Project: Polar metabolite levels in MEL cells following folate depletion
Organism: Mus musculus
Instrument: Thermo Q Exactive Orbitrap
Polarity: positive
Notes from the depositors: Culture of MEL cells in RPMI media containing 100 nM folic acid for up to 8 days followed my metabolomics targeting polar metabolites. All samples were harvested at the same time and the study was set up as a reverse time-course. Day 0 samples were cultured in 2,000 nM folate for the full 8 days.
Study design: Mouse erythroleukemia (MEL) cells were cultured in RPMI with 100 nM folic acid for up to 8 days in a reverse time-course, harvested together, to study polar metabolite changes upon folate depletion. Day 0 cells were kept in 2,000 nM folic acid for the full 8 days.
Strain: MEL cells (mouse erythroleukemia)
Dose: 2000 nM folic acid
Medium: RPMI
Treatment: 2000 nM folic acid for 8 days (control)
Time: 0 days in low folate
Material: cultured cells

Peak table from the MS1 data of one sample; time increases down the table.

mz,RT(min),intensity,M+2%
471.105,6.07,1.1e5,-
139.113,6.07,9.9e4,-
719.576,6.07,8.1e4,-
311.269,6.07,7.6e4,-
139.125,6.07,6.1e4,-
299.054,6.07,5.6e4,-
162.083,6.10,2.7e5,-
280.149,6.10,1.3e5,-
291.070,6.10,1.2e5,-
782.567,6.10,1.0e5,-
127.087,6.10,7.8e4,-
91.743,6.10,7.7e4,-
211.169,6.10,6.9e4,-
269.088,6.12,2.6e5,-
112.095,6.12,1.1e5,-
252.119,6.12,7.2e4,-
120.065,6.12,5.6e4,-
257.074,6.14,6.4e4,-
314.146,6.17,8.4e4,-
185.165,6.19,3.3e5,-
290.268,6.19,7.7e4,-
171.185,6.19,7.3e4,-
155.107,6.19,6.8e4,-
118.090,6.19,6.5e4,-
165.113,6.19,6.2e4,-
238.180,6.19,6.2e4,-
373.241,6.22,5.8e4,-
155.154,6.24,8.3e4,-
155.054,6.24,6.6e4,-
203.183,6.24,6.1e4,-
550.628,6.26,5.7e4,-
223.128,6.31,1.2e5,-
162.998,6.31,9.7e4,-
247.166,6.31,8.3e4,-
127.087,6.31,6.0e4,-
215.131,6.34,1.3e5,-
159.092,6.34,7.5e4,-
160.181,6.34,6.9e4,-
207.061,6.36,3.4e5,-
235.092,6.36,2.9e5,-
168.149,6.36,6.1e4,-
199.107,6.38,5.5e5,-
182.190,6.38,2.4e5,-
203.102,6.38,1.5e5,-
241.079,6.38,1.1e5,-
238.092,6.38,1.1e5,-
102.055,6.38,8.7e4,-
172.097,6.38,6.2e4,-
125.107,6.38,5.9e4,-
133.032,6.41,7.1e5,-
162.112,6.41,2.4e5,-
104.053,6.41,1.9e5,-
234.982,6.41,1.2e5,-
295.023,6.41,8.9e4,-
151.058,6.41,6.9e4,-
180.102,6.41,6.7e4,-
184.133,6.41,6.6e4,-
253.997,6.41,6.3e4,-
120.065,6.41,6.1e4,-
155.069,6.43,6.7e5,-
158.068,6.43,6.1e5,-
210.061,6.43,5.2e5,-
148.060,6.43,2.3e5,-
109.063,6.43,1.8e5,-
148.043,6.43,1.8e5,-
157.071,6.43,1.1e5,-
140.044,6.43,1.0e5,-
155.075,6.43,1.0e5,-
136.022,6.43,7.5e4,-
112.087,6.43,5.9e4,-
154.056,6.46,2.0e5,-
211.039,6.46,5.6e4,-
283.123,6.46,1.0e5,-
232.092,6.48,1.6e5,-
362.119,6.48,5.6e4,-
377.161,6.53,1.0e5,-
371.147,6.53,7.9e4,-
282.119,6.55,8.0e5,-
365.172,6.55,1.3e5,-
370.132,6.55,1.1e5,-
325.160,6.55,8.5e4,-
250.050,6.55,7.0e4,-
138.055,6.60,3.7e5,-
144.065,6.60,2.8e5,-
126.055,6.60,1.5e5,-
168.065,6.60,1.1e5,-
326.070,6.60,6.5e4,-
260.053,6.62,3.0e5,-
293.151,6.62,1.9e5,-
248.093,6.62,9.1e4,-
310.196,6.62,7.6e4,-
230.083,6.62,6.1e4,-
159.076,6.65,5.6e4,-
371.128,6.67,3.3e5,-
125.107,6.67,6.4e4,-
246.094,6.70,1.8e5,-
118.122,6.72,1.1e5,-
147.076,6.72,8.3e4,-
286.105,6.72,5.7e4,-
166.107,6.77,4.4e5,-
90.091,6.79,1.4e5,-
159.149,6.82,8.1e5,-
178.122,6.82,2.5e5,-
318.129,6.82,1.7e5,-
117.139,6.82,7.5e4,-
136.022,6.82,7.0e4,-
112.087,6.87,1.1e5,-
165.113,6.87,7.2e4,-
127.087,6.87,5.8e4,-
185.184,6.89,1.7e5,-
190.012,6.92,2.3e5,-
197.114,6.92,1.6e5,-
240.156,6.92,1.1e5,-
153.054,6.92,6.2e4,-
144.927,6.92,5.7e4,-
189.179,6.94,2.8e5,-
128.953,6.94,1.4e5,-
429.245,6.94,1.1e5,-
286.661,6.94,1.0e5,-
157.170,6.94,8.5e4,-
203.139,6.94,8.2e4,-
161.165,6.94,6.5e4,-
145.170,6.94,6.1e4,-
245.149,6.94,5.7e4,-
168.077,6.96,1.5e5,-
229.154,6.96,1.2e5,-
177.088,6.96,1.1e5,-
222.055,6.96,9.7e4,-
196.004,6.96,9.0e4,-
160.152,6.96,8.1e4,-
156.149,6.99,3.4e5,-
129.102,6.99,1.9e5,-
159.168,6.99,8.7e4,-
167.048,6.99,8.1e4,-
198.087,7.01,9.2e4,-
392.148,7.01,7.3e4,-
165.051,7.05,6.0e5,-
98.975,7.05,2.2e5,-
129.139,7.05,7.2e4,-
263.146,7.07,6.9e4,-
264.155,7.09,4.7e5,-
124.024,7.09,2.6e5,-
257.074,7.09,1.8e5,-
158.012,7.09,1.8e5,-
280.150,7.09,1.7e5,-
241.079,7.09,1.5e5,-
142.035,7.09,1.2e5,-
116.126,7.09,1.2e5,-
273.048,7.09,1.0e5,-
151.012,7.09,9.7e4,-
202.071,7.09,6.5e4,-
184.060,7.09,6.4e4,-
257.153,7.09,6.1e4,-
315.172,7.09,5.8e4,-
180.978,7.09,5.8e4,-
89.107,7.13,4.5e5,-
214.032,7.13,2.5e5,-
149.013,7.13,2.0e5,-
186.196,7.13,1.3e5,-
174.014,7.13,1.0e5,-
230.006,7.13,1.0e5,-
168.069,7.13,6.1e4,-
128.071,7.13,5.7e4,-
269.044,7.15,6.3e4,-
250.139,7.17,7.8e5,-
234.144,7.17,7.7e5,-
227.064,7.17,6.2e5,-
172.060,7.17,5.6e5,-
148.060,7.17,3.6e5,-
232.042,7.17,2.9e5,-
164.092,7.17,2.3e5,-
327.166,7.17,2.0e5,-
201.087,7.17,1.6e5,-
84.044,7.17,1.5e5,-
170.081,7.17,1.4e5,-
251.123,7.17,1.4e5,-
161.092,7.17,1.4e5,-
171.076,7.17,1.4e5,-
371.192,7.17,1.3e5,-
341.182,7.17,1.2e5,-
367.197,7.17,1.1e5,-
360.977,7.17,1.0e5,-
188.092,7.17,9.9e4,-
364.125,7.17,9.7e4,-
232.083,7.17,9.7e4,-
219.080,7.17,7.6e4,-
251.069,7.17,7.3e4,-
142.086,7.17,7.1e4,-
257.185,7.17,6.7e4,-
312.120,7.17,6.7e4,-
359.156,7.17,6.1e4,-
284.134,7.17,6.0e4,-
261.144,7.19,2.5e5,-
334.113,7.19,2.5e5,-
374.105,7.19,2.4e5,18
358.979,7.19,1.5e5,-
346.054,7.19,1.3e5,-
288.203,7.19,1.1e5,-
176.037,7.21,6.4e5,-
188.055,7.21,4.7e5,-
